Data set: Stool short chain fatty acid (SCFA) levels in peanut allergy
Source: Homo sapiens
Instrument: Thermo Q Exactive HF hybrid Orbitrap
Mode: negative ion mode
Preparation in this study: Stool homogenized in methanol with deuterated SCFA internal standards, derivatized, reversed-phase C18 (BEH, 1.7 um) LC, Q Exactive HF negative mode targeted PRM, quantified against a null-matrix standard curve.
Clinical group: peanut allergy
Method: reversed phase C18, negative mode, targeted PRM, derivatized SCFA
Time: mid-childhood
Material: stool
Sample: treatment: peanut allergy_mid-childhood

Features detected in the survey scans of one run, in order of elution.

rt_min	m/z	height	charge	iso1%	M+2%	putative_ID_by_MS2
5.18	377.071	3.3e4	-	-	-
5.18	331.065	6.3e5	1	12	1
5.28	282.073	3.7e4	-	-	-
5.29	294.109	4.9e5	1	15	-
5.29	357.105	9.4e4	1	13	-
5.29	362.097	4.3e4	1	18	-
5.30	330.086	7.0e4	1	14	39
5.30	340.114	5.5e4	-	-	-
5.31	215.009	3.8e4	-	-	-
5.32	420.272	5.2e4	1	22	-
5.36	268.113	7.2e4	1	13	-
5.38	265.094	3.8e4	-	-	-
5.38	187.006	4.6e4	-	-	-
5.48	224.067	3.5e6	1	10	1
5.48	287.063	3.0e5	1	10	-
5.48	292.055	2.0e5	1	12	-
5.48	260.044	2.0e5	1	10	32
5.48	320.958	4.3e4	-	-	-
5.48	360.042	4.1e4	-	-	-
5.48	225.064	3.6e4	-	-	-
5.48	368.989	3.6e4	-	-	-
5.52	218.014	3.8e4	-	-	-
5.53	238.931	1.8e5	-	-	-
5.53	180.040	2.2e6	1	8	-
5.53	276.932	4.8e4	-	-	-
5.54	243.036	1.9e5	-	-	-
5.54	216.017	1.2e5	-	-	-
5.54	248.028	5.1e4	-	-	-
5.59	252.062	5.4e5	1	11	-	C10H10N3O5-
5.59	320.049	7.7e4	-	-	-
5.63	329.136	3.3e4	-	-	-
5.69	270.125	4.8e4	-	-	-
5.70	232.914	1.5e5	-	-	-
5.70	293.966	6.2e4	-	-	-
5.70	197.024	1.1e5	-	-	-
5.71	295.964	4.6e4	-	-	-
5.71	197.124	2.7e5	1	9	-
5.72	321.940	4.6e4	-	-	-
5.73	341.998	1.1e5	-	-	-
5.73	261.074	9.3e4	-	-	-
5.73	331.969	4.6e4	-	-	-
5.73	327.138	4.1e4	-	-	-
5.73	199.075	3.8e4	-	-	-
5.73	243.081	3.0e5	1	10	-
5.73	431.135	1.1e5	-	-	-
5.73	240.928	6.7e4	-	-	-
5.73	234.049	5.1e4	-	-	-
5.74	311.068	1.4e5	1	11	-
5.74	295.052	1.3e5	-	-	-
5.74	395.158	1.3e5	1	23	-
5.74	392.140	8.8e4	1	17	-
5.74	372.901	6.4e4	-	-	-
5.74	154.069	5.4e4	-	-	-
5.74	323.937	3.8e4	-	-	-
5.74	311.934	3.6e4	-	-	-
5.74	258.056	3.2e4	-	-	-
5.74	197.075	4.1e7	1	9	1
5.74	233.052	4.5e6	1	9	32
5.74	260.071	9.1e5	-	-	-
5.74	198.072	4.2e5	-	-	-
5.74	196.069	4.1e5	-	-	-
5.74	265.063	2.2e5	1	13	-
5.74	240.062	9.9e4	-	-	-
5.74	152.045	8.1e4	-	-	-
5.74	232.045	6.4e4	-	-	-
5.74	287.107	5.2e4	-	-	-
5.74	151.050	3.4e4	-	-	-
5.75	196.060	9.0e4	-	-	-
5.75	153.051	8.1e4	-	-	-
5.75	433.132	3.9e4	-	-	-
5.75	430.113	3.4e4	-	-	-
5.75	175.958	7.5e4	-	-	-
5.75	295.043	5.5e4	-	-	-
5.75	338.979	4.0e4	-	-	-
5.75	200.082	3.7e4	-	-	-
5.75	372.995	3.3e4	-	-	-
5.75	248.909	3.3e4	-	-	-
5.76	194.056	1.5e7	1	9	-
5.76	230.033	1.4e6	1	9	34
5.76	409.985	1.5e5	-	-	-
5.76	428.116	6.6e4	1	34	-
5.76	292.034	5.2e4	-	-	-
5.76	308.049	4.6e4	-	-	-
5.76	254.926	4.2e4	-	-	-
5.76	178.025	5.7e4	-	-	-
5.76	227.038	5.2e4	-	-	-
5.76	206.056	3.6e4	-	-	-
5.77	195.053	1.4e5	-	-	-
5.77	284.088	5.2e4	1	27	-
5.77	299.000	3.5e4	-	-	-
5.77	164.946	1.9e5	-	-	-
5.77	262.044	6.9e4	-	-	-
5.77	406.966	5.9e4	-	-	-
5.77	234.911	5.9e4	-	-	-
5.77	320.065	4.0e4	-	-	-
5.78	257.052	3.3e5	-	-	-
5.78	330.094	1.0e5	1	15	-
5.78	153.052	4.4e4	-	-	-
5.79	194.104	1.0e5	-	-	-
5.79	238.931	1.9e5	-	-	-
5.80	228.902	3.9e4	-	-	-
5.80	454.257	3.6e4	-	-	-
5.82	158.977	2.0e5	1	5	-
5.82	197.027	6.9e4	-	-	-
5.82	197.125	6.1e4	-	-	-
5.82	194.009	4.4e4	-	-	-
5.82	401.170	4.3e4	-	-	-
5.82	194.105	3.8e4	-	-	-
5.82	238.931	1.9e5	-	-	-
5.82	154.927	8.7e4	-	-	-
5.84	164.946	1.6e5	-	-	-
5.86	305.064	3.2e4	-	-	-
5.92	207.836	8.5e4	-	-	-
5.93	205.839	9.4e4	-	-	-
5.95	215.868	8.0e4	-	-	-
5.96	409.076	3.8e4	1	24	-
5.96	341.089	2.1e5	1	18	-
5.96	387.094	6.5e4	1	19	-
5.96	377.065	4.0e4	1	16	30
5.96	404.084	3.7e4	-	-	-
6.00	232.934	4.3e4	-	-	-
6.01	217.865	5.0e4	-	-	-
6.10	266.078	3.6e4	1	18	-
6.10	233.953	2.7e5	1	7	8
6.15	154.013	1.1e5	1	7	-
6.18	419.012	4.8e4	1	15	76
6.19	321.113	8.8e4	1	14	-
6.21	238.083	3.5e4	-	-	-
6.24	353.958	3.4e4	-	-	-
6.25	257.067	5.6e5	1	12	-	C12H9N4O3-
6.25	320.063	5.6e4	1	11	-
6.31	284.141	9.4e4	1	13	-
6.32	347.136	3.4e4	-	-	-
6.37	173.081	6.8e4	-	-	-
6.43	285.080	4.5e4	-	-	-
6.43	257.103	3.3e4	1	15	-
6.47	171.065	1.0e5	1	10	-
6.48	264.062	6.4e5	1	12	-
6.49	327.058	9.7e4	1	11	-
6.49	332.050	3.6e4	-	-	-
6.51	252.098	5.3e4	1	14	-
6.61	238.083	2.7e5	1	12	-
6.61	301.079	4.8e4	1	10	-
6.61	209.079	3.7e4	-	-	-
6.70	234.051	4.0e5	1	11	-
6.74	243.123	3.4e4	-	-	-
6.76	292.130	4.2e4	1	16	-
6.78	282.128	8.8e4	-	-	-
6.82	252.062	3.6e4	-	-	-
6.85	206.056	8.6e4	1	11	-
6.86	229.107	6.7e4	-	-	-
6.86	213.157	5.1e4	-	-	-
6.88	187.097	2.0e5	-	-	-
6.88	325.117	3.5e4	-	-	-
6.88	309.994	8.8e4	-	-	-
6.89	215.103	5.6e4	-	-	-
6.89	463.192	2.0e5	-	-	-
6.89	311.081	1.4e5	-	-	-
6.89	465.188	5.9e4	-	-	-
6.89	303.135	5.4e4	-	-	-
6.89	275.093	3.5e4	-	-	-
6.89	415.985	3.2e4	-	-	-
6.90	259.109	3.9e5	1	12	-
6.90	427.215	2.6e5	1	16	-
6.90	281.091	2.5e5	1	14	-
6.90	426.014	1.6e5	1	18	-
6.90	277.103	1.2e5	1	10	-
6.90	343.167	5.5e4	-	-	-
6.90	170.097	4.0e4	-	-	-
6.90	213.103	5.6e7	1	9	1
6.90	249.080	6.2e6	1	10	33
6.90	214.100	6.1e5	-	-	-
6.90	358.026	1.1e5	1	12	-
6.90	311.992	6.8e4	-	-	-
6.90	296.088	6.2e4	-	-	-
6.90	220.965	4.5e4	-	-	-
6.90	389.024	3.2e4	-	-	-
6.91	227.092	3.2e5	-	-	-
6.91	327.096	1.4e5	1	13	-
6.91	250.071	6.8e4	-	-	-
6.91	347.997	6.1e4	-	-	-
6.91	311.071	5.9e4	-	-	-
6.91	172.940	5.9e4	-	-	-
6.91	464.195	5.3e4	-	-	-
6.91	339.965	4.0e4	-	-	-
6.92	212.097	1.7e6	-	-	-
6.92	276.099	1.3e6	-	-	-
6.92	158.977	2.2e5	-	-	-
6.92	248.074	1.9e5	-	-	-
6.92	241.053	1.8e5	1	13	-
6.92	250.078	8.8e4	-	-	-
6.92	197.075	1.0e5	1	9	-
6.92	337.969	5.1e4	-	-	-
6.92	315.029	4.6e4	-	-	-
6.93	458.160	3.6e4	-	-	-
6.93	440.113	1.3e5	1	20	-
6.95	209.069	7.6e4	-	-	-
6.95	213.050	4.1e4	-	-	-
6.95	208.072	6.6e6	1	10	1
6.96	244.049	6.7e5	1	11	34
6.96	329.142	5.9e4	-	-	-
6.96	164.926	2.9e5	-	-	-
6.96	297.080	5.0e4	1	18	-
6.96	254.078	3.6e4	-	-	-
6.97	271.068	2.2e5	1	11	-
6.97	304.963	3.4e4	-	-	-
6.98	228.095	4.7e4	-	-	-
7.00	316.093	1.2e5	1	19	-
7.02	215.868	5.9e4	-	-	-
7.04	392.182	1.0e5	1	22	-
7.06	442.147	4.1e4	1	19	-
7.10	319.079	3.5e4	-	-	-
7.11	194.056	3.2e4	-	-	-
7.25	343.121	5.5e4	-	-	-
7.28	207.836	5.9e4	-	-	-
7.28	295.079	3.8e4	1	16	-
7.29	299.095	4.6e4	-	-	-
7.30	362.968	3.6e4	-	-	-
7.31	205.839	6.1e4	-	-	-
7.31	266.078	1.3e6	1	12	1
7.31	234.051	4.7e5	1	10	-
7.31	329.073	2.0e5	1	12	-
7.31	302.054	1.3e5	1	14	31
7.33	329.142	1.1e5	1	18	7
7.34	260.044	8.6e5	1	8	1
7.34	306.049	5.0e5	1	11	2
7.34	296.020	1.1e5	1	8	32
7.34	323.039	4.4e4	-	-	-
7.35	420.214	1.5e5	1	22	-
7.35	483.209	6.5e4	1	21	-
7.35	217.865	3.9e4	-	-	-
7.35	456.190	4.9e4	1	30	32
7.39	296.144	2.0e5	1	13	-
7.39	332.121	3.3e4	1	16	33
7.39	359.140	6.0e4	1	14	-
7.42	272.034	2.4e5	1	10	5
7.47	210.051	5.1e4	-	-	-
7.47	321.191	4.9e4	1	19	-
7.57	196.024	4.1e4	-	-	-
7.63	163.896	3.8e4	-	-	-
7.65	220.072	3.8e4	-	-	-
7.75	220.072	8.6e4	1	11	-
7.81	265.925	5.9e4	-	-	-
7.82	284.071	9.4e4	1	15	6
7.82	302.182	7.8e4	1	12	-
7.83	252.098	4.3e5	1	13	-
7.83	315.094	4.7e4	-	-	-
7.84	341.142	3.6e4	1	20	-
7.85	327.127	7.2e4	1	19	-
7.88	201.112	1.6e5	-	-	-
7.88	280.093	5.3e4	-	-	-
7.88	250.102	3.6e4	-	-	-
7.88	273.063	3.3e4	-	-	-
7.88	223.094	3.2e4	-	-	-
7.94	286.083	1.1e5	1	14	-
7.95	277.046	2.2e5	1	14	-
7.95	173.995	7.7e4	1	16	42
7.95	332.088	3.5e4	-	-	-
8.02	343.158	1.1e5	1	21	-
8.03	313.111	9.6e4	1	22	-
8.03	228.125	8.0e4	-	-	-
8.04	164.946	1.1e5	-	-	-
8.04	289.099	3.5e4	-	-	-
8.05	288.102	1.9e6	1	11	1
8.05	226.104	9.2e5	1	12	7
8.05	293.094	4.5e5	1	16	-
8.05	438.016	2.2e5	1	17	-
8.05	323.083	2.2e5	1	11	-
8.05	262.081	1.2e5	-	-	-
8.05	323.074	8.6e4	-	-	-
8.05	360.000	7.4e4	-	-	-
8.05	323.995	7.4e4	-	-	-
8.05	355.170	6.2e4	-	-	-
8.05	315.139	5.9e4	-	-	-
8.05	172.940	5.8e4	-	-	-
8.05	395.019	4.4e4	-	-	-
8.05	264.078	4.3e4	-	-	-
8.05	317.003	4.2e4	-	-	-
8.05	322.913	3.7e4	-	-	-
8.05	339.087	3.3e4	-	-	-
8.05	351.969	3.2e4	-	-	-
8.06	225.106	1.0e8	1	11	-
8.06	261.083	1.0e7	1	11	32
8.06	487.198	4.2e5	1	18	37
8.06	370.029	1.7e5	-	-	-
8.06	339.100	1.3e5	1	26	-
8.06	349.971	5.8e4	-	-	-
8.06	182.100	4.0e4	-	-	-
8.07	451.221	6.8e5	1	19	-
8.07	271.112	5.4e5	1	11	-
8.07	224.100	3.6e5	-	-	-
8.07	305.033	3.4e4	-	-	-
8.07	361.082	3.2e4	-	-	-
8.08	223.091	1.2e5	-	-	-
8.08	321.997	1.1e5	-	-	-
8.08	258.065	1.1e5	-	-	-
8.08	327.032	8.8e4	-	-	-
8.08	343.042	5.9e4	-	-	-
8.08	401.925	3.2e4	-	-	-
8.08	296.144	7.1e4	-	-	-
8.08	260.062	3.5e4	-	-	-
8.08	311.095	8.2e4	1	20	-
8.08	260.077	4.7e4	-	-	-
8.09	222.088	1.0e6	-	-	-
8.11	205.839	3.5e4	-	-	-
8.12	207.836	4.0e4	-	-	-
8.13	229.131	2.1e5	1	12	-
8.15	254.060	1.8e5	1	11	5
8.16	172.940	5.7e4	-	-	-
8.16	264.084	3.1e5	-	-	-
8.16	361.082	3.5e4	-	-	-
8.17	293.094	4.4e5	1	11	-
8.17	487.198	3.8e5	1	26	35
8.17	360.000	8.8e4	-	-	-
8.17	343.043	6.6e4	-	-	-
8.17	315.139	5.7e4	-	-	-
8.17	351.969	4.1e4	-	-	-
8.17	440.888	3.5e4	-	-	-
8.17	225.106	8.6e7	1	10	1
8.17	261.083	9.2e6	1	10	32
8.17	288.102	1.8e6	1	10	1
8.17	226.104	8.4e5	1	11	8
8.17	451.221	7.6e5	1	19	-
8.17	271.112	6.5e5	1	15	-
8.17	438.016	2.5e5	1	14	-
8.17	323.084	2.1e5	1	12	-
8.17	370.029	2.0e5	1	18	-
8.17	206.972	1.2e5	-	-	-
8.17	262.081	1.0e5	-	-	-
8.17	355.170	6.8e4	-	-	-
8.17	152.045	4.3e4	-	-	-
8.17	182.100	3.9e4	-	-	-
8.17	317.003	3.7e4	-	-	-
8.18	339.100	1.4e5	1	20	-
8.18	197.962	8.9e4	-	-	-
8.18	323.074	8.3e4	-	-	-
8.18	448.202	8.1e4	1	30	-
8.18	349.972	5.5e4	-	-	-
8.18	232.934	3.4e4	-	-	-
8.18	427.988	3.3e4	-	-	-
8.19	327.032	9.8e4	-	-	-
8.19	224.213	3.7e4	-	-	-
8.20	222.088	8.2e6	1	11	1	C10H12N3O3-
8.20	224.100	2.3e5	-	-	-
8.20	403.100	1.5e5	1	18	-
8.20	223.085	9.2e4	-	-	-
8.20	484.179	7.1e4	1	34	31
8.21	258.065	7.8e5	1	11	32	C10H13ClN3O3-
8.21	285.084	2.1e5	1	11	-
8.21	290.075	5.1e4	-	-	-
8.21	268.093	4.8e4	-	-	-
8.23	458.142	1.2e5	1	22	-
8.23	330.109	8.2e4	1	18	-
8.29	323.057	3.7e4	-	-	-
8.30	228.160	3.6e4	1	13	-
8.30	325.094	6.0e4	1	15	-
8.31	313.111	4.8e4	1	19	-
8.32	255.069	3.2e5	1	13	5
8.34	207.836	4.8e4	-	-	-
8.37	163.896	3.5e4	-	-	-
8.39	316.197	1.2e5	1	16	-
8.43	453.093	4.5e4	1	19	33
8.43	485.103	4.0e4	1	18	-
8.44	417.116	5.8e5	1	18	2
8.45	343.158	2.7e5	1	20	5
8.46	411.146	3.9e4	1	20	-
8.47	300.099	5.3e4	1	17	-
8.47	346.104	3.7e4	1	19	-
8.48	363.094	3.4e4	-	-	-
8.52	205.839	4.8e4	-	-	-
8.63	222.051	4.8e4	-	-	-
8.64	379.233	9.9e4	-	-	-
8.65	388.103	5.4e4	-	-	-
8.65	456.127	3.8e4	1	23	-
8.65	423.082	2.9e5	1	19	32
8.65	387.105	3.6e6	1	16	2
8.65	450.101	2.4e5	1	19	3
8.65	455.093	1.7e5	1	20	-
8.65	310.160	9.8e4	1	14	-
8.66	211.097	3.2e5	1	12	-
8.66	279.085	7.3e4	-	-	-
8.66	373.090	3.2e4	-	-	-
8.68	257.103	4.7e4	-	-	-
8.68	341.142	7.9e4	1	25	-
8.68	329.142	5.2e4	1	18	-
8.75	357.174	1.3e5	1	20	6
8.82	165.978	1.0e5	1	8	10
8.82	265.875	6.1e4	-	-	-
8.82	263.877	1.0e5	-	-	-
8.82	327.127	9.2e4	1	18	6
8.84	357.137	1.3e5	1	19	-
8.85	472.158	4.9e4	1	25	-
8.88	213.015	8.8e4	1	8	-
8.91	173.925	3.6e4	-	-	-
8.93	464.116	4.4e4	-	-	-
8.94	401.121	2.2e5	1	18	-
8.94	437.098	4.2e4	1	19	28
8.95	357.174	1.4e5	1	20	-
8.96	215.128	2.4e5	1	12	-
8.96	237.110	5.0e4	1	14	-
